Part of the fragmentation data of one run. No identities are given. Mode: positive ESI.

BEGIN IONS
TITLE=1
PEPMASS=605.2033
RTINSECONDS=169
127.0886 847
182.0690 711
258.9193 999
320.0815 863
413.0825 660
448.1407 677
464.8934 711
524.7810 779
540.0814 694
559.6810 982
END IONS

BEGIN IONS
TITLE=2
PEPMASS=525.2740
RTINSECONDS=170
181.0527 426
219.0979 999
220.1249 393
236.8874 459
239.0856 409
279.1173 393
343.9233 475
355.9287 475
385.1329 418
522.3401 508
END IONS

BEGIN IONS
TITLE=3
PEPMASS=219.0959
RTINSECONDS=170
109.0273 372
127.0662 588
129.0728 529
148.0505 411
153.9832 441
154.9874 411
159.0822 451
175.0725 441
177.0015 421
217.1020 999
END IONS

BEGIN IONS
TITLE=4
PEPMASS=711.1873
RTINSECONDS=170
82.0534 842
120.0850 803
220.2607 980
262.0605 803
267.1461 940
331.0402 862
405.0524 783
443.2334 724
471.2397 783
563.1892 999
END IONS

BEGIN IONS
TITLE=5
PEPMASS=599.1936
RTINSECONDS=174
197.0817 729
205.0504 999
330.1464 742
425.4577 797
456.8783 702
476.5207 594
505.1411 607
576.1611 756
596.3018 783
597.2401 689
END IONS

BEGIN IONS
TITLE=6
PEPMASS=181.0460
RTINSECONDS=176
97.9710 545
107.0169 666
123.0935 711
126.9967 742
138.0294 711
141.9590 999
142.0279 772
144.1848 424
159.9746 454
179.1005 605
END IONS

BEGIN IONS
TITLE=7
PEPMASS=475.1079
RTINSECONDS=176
109.0689 701
165.0918 641
181.0473 626
235.1964 760
240.1701 731
339.9526 641
413.2628 686
413.3050 686
432.0883 790
473.1917 999
END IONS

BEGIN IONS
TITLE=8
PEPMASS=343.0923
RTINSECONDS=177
97.0351 474
130.1286 308
168.1126 297
181.0549 999
182.0503 263
199.0588 263
225.0537 263
228.0431 320
267.1593 303
325.0891 645
END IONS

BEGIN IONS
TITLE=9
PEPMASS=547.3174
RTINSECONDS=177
133.0828 766
200.0516 716
269.1701 716
284.0835 916
434.0309 783
470.9895 783
480.4738 982
510.0152 999
527.4836 883
544.9489 816
END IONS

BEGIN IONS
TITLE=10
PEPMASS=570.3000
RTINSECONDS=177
109.0336 607
119.0906 632
192.0712 708
265.1399 645
472.6581 632
476.9468 619
478.2647 721
520.5863 759
526.5131 999
558.6224 847
END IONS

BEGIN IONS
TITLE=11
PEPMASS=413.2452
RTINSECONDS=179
109.0668 908
149.0596 872
233.1534 781
272.9052 672
285.9852 690
321.1757 727
322.0322 999
329.9479 926
369.1263 890
411.2284 854
END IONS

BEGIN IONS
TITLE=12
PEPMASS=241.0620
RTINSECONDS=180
104.8764 487
123.0825 487
158.9443 219
164.0783 183
175.0252 171
180.8948 305
181.0493 999
207.1561 439
223.8700 244
239.1420 475
END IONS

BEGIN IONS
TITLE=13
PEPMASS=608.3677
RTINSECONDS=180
133.0851 367
191.0246 401
265.1675 367
327.1378 387
346.7119 387
381.0161 353
573.8185 387
591.3519 999
592.3605 755
595.6027 387
END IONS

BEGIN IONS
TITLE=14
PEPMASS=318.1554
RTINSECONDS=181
143.1139 472
214.0497 481
244.2212 463
255.9817 389
277.2322 536
303.1121 426
307.1745 999
307.6762 463
316.0816 481
316.3364 426
END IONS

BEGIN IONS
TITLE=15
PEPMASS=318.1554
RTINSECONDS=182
84.0155 706
137.0585 758
148.0820 741
169.0790 689
239.0334 896
281.1059 706
284.0690 999
307.1619 792
316.1558 844
316.2336 741
END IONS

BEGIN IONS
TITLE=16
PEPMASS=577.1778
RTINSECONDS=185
197.0885 848
204.0115 999
249.1041 886
275.1451 923
393.0586 735
409.1642 754
454.1514 886
559.0501 980
559.1113 829
575.0821 999
END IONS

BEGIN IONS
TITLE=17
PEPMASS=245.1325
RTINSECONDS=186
125.0959 988
159.0320 532
170.9680 510
171.1014 478
171.1206 608
176.0191 587
184.0966 478
189.1134 988
205.0789 554
227.1263 999
END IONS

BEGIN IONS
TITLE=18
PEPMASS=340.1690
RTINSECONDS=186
183.8752 564
188.1173 717
248.9869 538
265.1754 474
267.1571 564
276.8478 679
277.1558 756
329.1859 999
337.6697 641
338.1190 602
END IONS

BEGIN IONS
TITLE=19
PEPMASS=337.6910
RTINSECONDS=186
78.8973 537
128.0326 580
157.9622 537
201.0604 526
215.1516 602
232.1363 483
298.8273 602
318.1901 526
321.1184 559
329.1837 999
END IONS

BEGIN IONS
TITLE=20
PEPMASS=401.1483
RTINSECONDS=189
82.0949 473
84.8768 518
167.0694 500
244.0469 446
247.1032 428
313.0917 642
330.1016 464
355.0770 508
371.1630 437
383.1468 999
END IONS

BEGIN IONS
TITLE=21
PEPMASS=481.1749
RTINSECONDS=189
122.0360 363
137.0608 999
138.0644 309
197.0538 315
208.8696 333
225.1014 297
264.9907 321
297.1063 515
340.1067 309
461.6765 303
END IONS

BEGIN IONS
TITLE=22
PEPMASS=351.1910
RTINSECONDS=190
177.1165 297
199.1278 301
221.1417 224
257.7261 260
285.0836 228
310.0852 999
311.0946 237
340.2057 707
340.7087 228
349.1869 297
END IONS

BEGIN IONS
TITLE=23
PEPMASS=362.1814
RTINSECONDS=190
105.0353 494
210.1138 514
290.0953 555
298.1602 514
305.1386 676
313.9514 525
351.2005 999
351.7024 948
352.2040 504
359.6808 595
END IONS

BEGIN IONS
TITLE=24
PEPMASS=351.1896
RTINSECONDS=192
124.0536 556
210.0533 700
227.9798 577
258.0841 494
310.0886 999
318.1120 886
340.2094 484
340.7082 618
344.1891 494
349.1852 947
END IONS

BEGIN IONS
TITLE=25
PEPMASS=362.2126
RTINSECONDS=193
124.0848 481
134.0902 466
168.0842 496
177.1106 969
221.1356 385
221.1685 377
243.1576 999
324.1211 481
340.2132 392
362.2177 659
END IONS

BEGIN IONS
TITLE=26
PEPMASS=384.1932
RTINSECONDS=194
102.0667 443
221.1389 443
232.1283 728
233.1411 518
277.1593 691
311.0878 451
354.2376 526
373.2134 841
373.7140 999
381.7260 804
END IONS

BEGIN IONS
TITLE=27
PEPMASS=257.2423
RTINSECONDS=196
142.0280 666
144.9434 824
153.1251 578
163.0043 789
167.1413 806
171.1738 596
173.8031 999
197.1209 613
211.0757 771
231.0250 649
END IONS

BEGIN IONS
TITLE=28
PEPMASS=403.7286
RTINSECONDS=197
188.1077 183
208.0765 183
232.1333 179
254.1414 205
298.1707 189
384.2289 426
392.7557 211
395.2253 999
395.7316 554
396.2312 343
END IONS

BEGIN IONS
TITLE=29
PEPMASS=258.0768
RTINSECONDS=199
124.9907 533
129.9379 649
168.9752 816
197.1180 749
199.0660 683
229.0575 782
238.1542 716
240.1485 483
244.1806 883
258.0771 999
END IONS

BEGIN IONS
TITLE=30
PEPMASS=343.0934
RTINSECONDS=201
97.0317 431
143.1067 412
143.9793 486
167.9500 403
181.0492 999
227.0703 412
250.9597 431
289.0997 458
295.1337 834
325.0828 422
END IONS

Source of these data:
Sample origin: Homo sapiens
Instrument: maXis
Study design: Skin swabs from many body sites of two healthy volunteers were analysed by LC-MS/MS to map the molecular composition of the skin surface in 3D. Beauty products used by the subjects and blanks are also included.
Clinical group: healthy
Material: skin swab
Extract: ethanol-water (1:1)
Method: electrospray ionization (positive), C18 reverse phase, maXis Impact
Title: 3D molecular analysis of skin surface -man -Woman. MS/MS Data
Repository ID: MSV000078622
